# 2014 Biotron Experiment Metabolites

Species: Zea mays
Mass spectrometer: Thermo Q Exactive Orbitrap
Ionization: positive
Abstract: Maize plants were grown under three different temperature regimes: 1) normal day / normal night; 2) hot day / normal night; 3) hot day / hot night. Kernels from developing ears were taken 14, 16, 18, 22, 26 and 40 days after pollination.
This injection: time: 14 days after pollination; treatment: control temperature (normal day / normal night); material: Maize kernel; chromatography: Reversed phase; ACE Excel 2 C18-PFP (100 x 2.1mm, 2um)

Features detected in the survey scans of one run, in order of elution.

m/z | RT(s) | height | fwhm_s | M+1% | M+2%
110.5222 | 939 | 5.1e5 | 84 | - | -
83.0807 | 939 | 1.9e5 | 3 | - | -
83.0528 | 939 | 1.8e5 | 4 | - | -
83.0408 | 939 | 1.9e5 | 5 | - | -
89.5071 | 940 | 4.2e5 | 2 | - | -
620.5320 | 940 | 1.3e5 | 25 | - | -
619.5295 | 942 | 3.1e5 | 25 | - | -
83.0809 | 942 | 1.9e5 | 5 | - | -
960.6622 | 942 | 1.7e5 | 23 | - | -
965.6164 | 942 | 2.4e5 | 23 | 63 | -
89.5071 | 942 | 4.0e5 | 3 | - | -
407.1828 | 942 | 1.0e5 | 8 | 29 | -
86.0971 | 943 | 1.1e5 | 8 | - | -
98.5126 | 945 | 5.3e5 | 32 | - | -
89.5071 | 945 | 4.3e5 | 2 | - | -
758.5711 | 946 | 9.2e5 | 169 | 52 | -
339.2891 | 946 | 1.7e5 | 27 | - | -
961.6649 | 947 | 9.9e4 | 21 | - | -
83.0434 | 947 | 1.0e5 | 3 | - | -
83.0811 | 948 | 2.0e5 | 6 | - | -
98.9847 | 948 | 1.2e5 | 10 | - | -
102.0344 | 950 | 6.1e5 | 11 | - | -
89.5071 | 951 | 4.2e5 | 3 | - | -
554.1751 | 952 | 1.5e5 | 5 | - | -
89.5071 | 953 | 3.7e5 | 1 | - | -
84.0450 | 953 | 1.4e5 | 18 | - | -
122.5475 | 954 | 3.2e5 | 41 | - | -
89.5071 | 955 | 3.6e5 | 2 | - | -
219.1748 | 955 | 1.2e5 | 6 | 19 | -
84.0450 | 956 | 1.3e5 | 9 | - | -
97.0766 | 956 | 4.0e5 | 43 | - | -
235.2056 | 957 | 2.3e5 | 6 | 19 | -
90.5074 | 957 | 1.0e5 | 9 | - | -
84.0580 | 958 | 3.3e5 | 34 | - | -
796.5946 | 958 | 3.9e5 | 24 | - | -
442.4078 | 960 | 1.4e5 | 92 | - | -
89.5072 | 960 | 3.7e5 | 2 | - | -
427.2461 | 960 | 1.8e5 | 5 | 27 | -
127.1121 | 960 | 1.1e5 | 5 | - | -
422.2904 | 960 | 1.1e5 | 5 | 27 | -
